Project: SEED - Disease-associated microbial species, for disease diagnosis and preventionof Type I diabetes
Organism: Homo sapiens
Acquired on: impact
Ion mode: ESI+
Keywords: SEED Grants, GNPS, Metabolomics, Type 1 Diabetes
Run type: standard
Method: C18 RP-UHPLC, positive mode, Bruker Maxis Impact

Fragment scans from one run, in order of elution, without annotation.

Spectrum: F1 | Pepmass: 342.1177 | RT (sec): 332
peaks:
105.036: 4
163.075: 3
184.111: 7
212.108: 10
268.096: 100
269.099: 18
286.107: 6
298.076: 6
305.078: 3
314.087: 13
316.086: 18
319.100: 4
328.104: 19
329.104: 3
333.115: 5
334.096: 32
335.099: 8
342.119: 19

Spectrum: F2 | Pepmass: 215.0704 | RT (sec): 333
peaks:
56.967: 2
84.958: 3
84.997: 8
103.007: 12
121.017: 8
139.027: 6
156.082: 4
158.929: 2
162.092: 11
172.113: 3
184.112: 87
185.116: 11
190.046: 2
190.127: 3
196.113: 5
202.951: 2
212.107: 100
213.110: 13

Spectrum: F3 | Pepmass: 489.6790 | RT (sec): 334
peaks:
268.097: 24
269.100: 4
286.108: 3
305.081: 5
314.087: 17
316.086: 3
319.099: 12
328.103: 42
329.106: 3
333.114: 35
334.098: 7
342.118: 100
343.122: 11
344.115: 3
388.107: 6
428.853: 2
446.861: 3
489.680: 8

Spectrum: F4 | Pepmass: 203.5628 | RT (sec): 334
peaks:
56.968: 4
103.006: 8
121.018: 5
128.060: 2
129.066: 2
139.027: 3
156.081: 9
167.074: 3
168.079: 2
183.103: 2
184.112: 100
185.115: 16
193.944: 2
196.110: 3
197.111: 2

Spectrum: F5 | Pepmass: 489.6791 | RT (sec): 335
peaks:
268.097: 29
269.100: 5
286.106: 2
305.083: 3
314.087: 26
316.086: 5
319.097: 11
328.102: 51
329.106: 5
333.114: 31
334.100: 8
342.118: 100
343.121: 11
344.114: 2
360.076: 2
378.085: 2
388.107: 8
489.679: 8

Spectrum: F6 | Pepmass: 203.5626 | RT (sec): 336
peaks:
102.969: 3
103.008: 12
121.017: 8
139.026: 3
156.083: 7
182.101: 3
184.112: 100
184.969: 4
185.115: 15
193.944: 3
196.112: 7

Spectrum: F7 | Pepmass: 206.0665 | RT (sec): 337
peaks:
56.968: 4
84.961: 19
84.997: 5
103.007: 7
121.016: 6
139.030: 3
154.065: 3
156.081: 7
157.086: 3
174.985: 18
184.112: 100
184.965: 3
185.113: 13
196.109: 4

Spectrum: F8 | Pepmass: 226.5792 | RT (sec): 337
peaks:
103.004: 12
121.017: 19
139.025: 13
156.978: 17
166.955: 10
174.984: 34
182.933: 10
184.113: 80
184.971: 27
185.115: 16
190.047: 13
191.941: 12
200.947: 45
212.107: 100
213.106: 17

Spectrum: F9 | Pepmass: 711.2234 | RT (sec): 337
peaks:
334.093: 4
388.069: 4
398.091: 46
399.093: 10
416.101: 100
417.102: 18
418.106: 5

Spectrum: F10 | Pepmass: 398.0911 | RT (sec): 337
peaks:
268.101: 5
280.063: 9
283.903: 5
292.903: 7
298.077: 19
299.084: 6
316.085: 63
317.090: 13
328.092: 6
334.095: 100
335.097: 18
336.119: 23
337.120: 7
346.090: 6
370.058: 7
379.312: 10
388.071: 8
398.090: 25

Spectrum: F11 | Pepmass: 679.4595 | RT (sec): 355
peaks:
365.133: 4
679.462: 100

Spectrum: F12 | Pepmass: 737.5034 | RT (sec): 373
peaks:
737.501: 100

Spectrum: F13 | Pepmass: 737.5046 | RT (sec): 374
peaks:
737.404: 5
737.503: 100

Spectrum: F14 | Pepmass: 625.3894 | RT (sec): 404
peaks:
331.956: 1
393.969: 2
413.978: 1
415.972: 2
455.984: 2
475.993: 2
477.989: 4
540.007: 13
541.005: 2
558.019: 3
621.865: 1
622.030: 100
623.033: 25
625.391: 13

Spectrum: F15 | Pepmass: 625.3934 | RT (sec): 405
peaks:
291.940: 1
331.950: 1
351.963: 1
393.972: 3
413.975: 2
415.974: 2
455.989: 2
457.981: 1
475.991: 3
477.990: 6
478.988: 1
540.006: 12
541.012: 3
558.016: 4
622.030: 100
623.032: 24
625.392: 14

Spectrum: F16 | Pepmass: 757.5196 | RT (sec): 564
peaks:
90.978: 5
226.952: 10
757.523: 100

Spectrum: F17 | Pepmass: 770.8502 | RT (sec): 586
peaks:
158.963: 9
226.909: 5
226.951: 100
294.936: 9
362.926: 28
430.914: 18
498.897: 5

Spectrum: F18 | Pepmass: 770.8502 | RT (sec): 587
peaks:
90.976: 9
158.964: 19
226.951: 100
294.936: 6
362.926: 25
430.912: 14
620.724: 4

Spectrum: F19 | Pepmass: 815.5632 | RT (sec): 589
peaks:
226.951: 6
815.560: 100

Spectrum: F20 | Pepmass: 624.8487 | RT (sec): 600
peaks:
90.977: 4
158.964: 8
216.921: 9
218.920: 3
226.951: 15
289.941: 2
352.898: 2
393.968: 3
455.986: 3
475.994: 2
477.994: 4
540.005: 12
541.002: 3
558.015: 4
621.423: 6
622.029: 100
622.417: 3
623.032: 20

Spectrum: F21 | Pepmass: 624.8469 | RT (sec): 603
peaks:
158.963: 7
216.922: 9
218.919: 3
226.951: 14
331.950: 3
393.968: 3
413.977: 2
455.987: 2
475.995: 3
477.989: 3
540.006: 10
541.006: 2
558.013: 5
621.424: 5
621.908: 2
622.030: 100
622.427: 2
623.030: 21

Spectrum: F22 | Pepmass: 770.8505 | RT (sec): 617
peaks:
90.976: 6
158.965: 14
226.951: 100
227.958: 4
265.961: 3
294.940: 4
362.926: 19
430.916: 13
498.903: 4

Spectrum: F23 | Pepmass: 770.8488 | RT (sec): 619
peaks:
90.977: 6
158.963: 13
226.951: 100
227.952: 4
294.940: 9
362.928: 21
430.914: 17

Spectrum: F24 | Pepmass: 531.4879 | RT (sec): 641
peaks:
90.978: 16
129.989: 10
158.963: 29
226.951: 16
529.419: 5
531.486: 100

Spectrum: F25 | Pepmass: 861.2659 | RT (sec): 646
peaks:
90.976: 8
158.963: 9
226.951: 16
861.265: 100

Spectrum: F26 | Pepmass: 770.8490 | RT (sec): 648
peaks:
90.977: 5
158.963: 12
226.952: 100
227.955: 3
228.958: 2
265.965: 2
294.938: 9
362.926: 25
363.930: 2
430.914: 12
498.909: 2

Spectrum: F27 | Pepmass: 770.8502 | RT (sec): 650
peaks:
90.978: 4
158.965: 16
226.951: 100
227.957: 5
265.957: 2
294.938: 9
362.926: 25
363.933: 2
430.913: 16
498.903: 4

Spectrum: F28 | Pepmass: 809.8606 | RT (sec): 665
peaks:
90.981: 6
129.989: 7
158.964: 19
226.951: 87
265.962: 100
294.942: 6
333.950: 7
362.924: 25
401.938: 14
430.912: 14
469.921: 15
537.912: 5

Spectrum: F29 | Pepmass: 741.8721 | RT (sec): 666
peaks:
90.977: 9
129.989: 13
158.964: 25
197.973: 10
200.951: 10
226.951: 79
227.955: 4
265.963: 100
333.953: 6
362.923: 8
401.937: 10
469.928: 4

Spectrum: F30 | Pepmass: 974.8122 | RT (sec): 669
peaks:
158.965: 19
226.952: 100
227.952: 6
265.962: 5
294.941: 11
362.924: 61
430.914: 79
498.900: 30
566.892: 19
634.878: 11
702.868: 6
770.853: 4

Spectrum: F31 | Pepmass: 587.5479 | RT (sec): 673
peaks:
90.977: 4
158.964: 10
226.950: 6
587.549: 100

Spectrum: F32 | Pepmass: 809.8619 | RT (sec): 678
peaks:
90.978: 9
129.988: 13
158.963: 24
226.953: 99
265.962: 100
268.960: 11
294.936: 6
362.924: 20
401.935: 27
469.923: 14

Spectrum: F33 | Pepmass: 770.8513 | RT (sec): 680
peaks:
90.977: 4
158.965: 12
226.951: 100
227.956: 3
265.960: 3
294.939: 8
362.926: 24
430.912: 13
498.903: 3
566.884: 1

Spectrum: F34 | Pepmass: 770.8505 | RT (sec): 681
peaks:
90.976: 3
158.963: 10
226.951: 100
227.955: 4
228.957: 1
294.937: 6
362.867: 1
362.927: 22
363.930: 3
430.913: 14
498.897: 3

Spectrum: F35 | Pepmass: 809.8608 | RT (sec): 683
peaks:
129.987: 7
158.964: 15
197.974: 8
200.953: 6
226.951: 73
265.962: 100
266.966: 9
268.961: 6
333.953: 9
362.925: 15
363.938: 5
401.937: 26
430.912: 8
469.920: 11
537.908: 5

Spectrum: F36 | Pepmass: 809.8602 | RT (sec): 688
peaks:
90.974: 7
129.989: 9
158.962: 15
226.951: 95
265.922: 6
265.961: 100
266.970: 6
294.935: 9
333.945: 6
362.927: 20
363.928: 6
401.937: 21
404.941: 7
430.915: 7
469.922: 17
784.200: 5

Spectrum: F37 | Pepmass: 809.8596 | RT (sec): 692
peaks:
90.977: 6
129.988: 12
158.965: 14
197.975: 6
200.950: 5
226.900: 4
226.951: 100
265.961: 77
266.969: 8
268.957: 4
294.940: 9
333.951: 5
362.923: 14
401.936: 17
469.927: 15

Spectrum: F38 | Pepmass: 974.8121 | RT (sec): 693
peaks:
158.962: 11
226.952: 100
265.962: 11
294.940: 21
362.926: 52
363.936: 5
364.930: 4
430.914: 87
431.921: 8
498.902: 25
566.890: 28
634.871: 10
702.866: 8
770.859: 5

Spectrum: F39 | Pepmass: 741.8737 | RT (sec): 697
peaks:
90.978: 8
129.987: 9
132.987: 5
158.964: 16
197.976: 10
200.951: 9
226.951: 75
265.961: 100
266.965: 7
294.942: 4
333.945: 6
336.921: 6
362.929: 14
401.937: 16
430.918: 6
469.925: 5

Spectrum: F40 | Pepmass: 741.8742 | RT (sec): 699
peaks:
90.978: 8
129.987: 20
158.962: 23
197.975: 11
200.953: 17
226.951: 89
265.963: 100
266.965: 8
294.935: 9
333.948: 5
336.927: 6
362.924: 12
401.939: 16
430.910: 5
469.925: 6
470.946: 4

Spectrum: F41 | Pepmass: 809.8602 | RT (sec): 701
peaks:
90.978: 11
129.987: 12
158.963: 24
197.977: 6
226.951: 96
227.953: 10
265.961: 100
294.937: 6
362.925: 25
401.935: 33
430.914: 13
469.929: 19
577.251: 5

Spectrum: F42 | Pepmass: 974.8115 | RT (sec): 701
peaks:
90.977: 7
158.961: 8
226.950: 100
227.957: 5
265.966: 10
294.940: 23
362.926: 100
363.931: 6
430.913: 92
431.915: 6
498.900: 34
500.910: 4
566.887: 23
634.871: 17
702.856: 10

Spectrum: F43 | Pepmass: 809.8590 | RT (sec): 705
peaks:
90.978: 6
129.988: 13
158.962: 9
197.978: 5
226.951: 100
227.957: 6
265.926: 5
265.962: 99
266.966: 4
294.932: 4
362.928: 21
401.935: 17
430.913: 9
469.881: 5
469.920: 14
537.918: 4
783.876: 5

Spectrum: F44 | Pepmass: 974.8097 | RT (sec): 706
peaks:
158.965: 12
226.952: 100
227.958: 5
265.962: 5
294.908: 4
294.937: 17
362.926: 74
363.922: 6
430.913: 82
431.919: 6
498.901: 35
499.906: 4
566.886: 24
567.898: 5
634.875: 20
635.887: 4
702.870: 12
770.852: 4

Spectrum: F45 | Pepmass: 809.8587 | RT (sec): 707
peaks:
90.978: 7
129.987: 14
158.964: 13
197.974: 10
226.952: 81
227.951: 5
265.963: 100
266.966: 13
268.959: 11
294.938: 9
333.949: 5
362.926: 19
401.936: 22
430.911: 15
469.919: 12
537.910: 6

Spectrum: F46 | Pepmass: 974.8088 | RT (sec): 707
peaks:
90.977: 5
129.987: 5
158.964: 7
226.951: 100
265.966: 6
294.941: 21
295.940: 4
362.926: 74
363.932: 5
430.913: 100
431.917: 5
498.901: 34
499.911: 5
566.889: 30
634.875: 13
702.867: 9

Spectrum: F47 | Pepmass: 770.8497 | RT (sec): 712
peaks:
90.977: 2
158.964: 11
226.951: 100
227.952: 3
294.939: 9
362.927: 24
363.927: 1
364.932: 1
430.913: 16
431.909: 1
498.899: 3

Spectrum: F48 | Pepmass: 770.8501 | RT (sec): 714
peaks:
90.978: 4
158.964: 13
226.951: 100
227.954: 3
228.958: 1
265.963: 1
294.937: 8
362.925: 24
363.926: 2
430.915: 15
498.901: 2

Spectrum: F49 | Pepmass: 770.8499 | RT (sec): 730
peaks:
90.977: 6
158.964: 15
226.951: 100
227.956: 3
228.954: 1
294.938: 7
362.926: 29
363.928: 2
430.914: 17
431.920: 2
498.901: 4
566.890: 2
634.872: 1

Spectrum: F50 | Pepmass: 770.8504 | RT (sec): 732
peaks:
90.977: 6
158.964: 16
216.923: 2
226.951: 100
227.955: 4
228.955: 2
288.920: 1
294.938: 8
362.925: 26
363.929: 2
430.915: 13
431.916: 1
498.899: 3
566.887: 1

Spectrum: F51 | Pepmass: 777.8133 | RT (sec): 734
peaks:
90.978: 15
158.964: 32
220.936: 9
226.951: 100
236.909: 4
288.922: 45
303.897: 7
304.890: 11
362.931: 6
478.822: 7
546.818: 4
614.800: 6
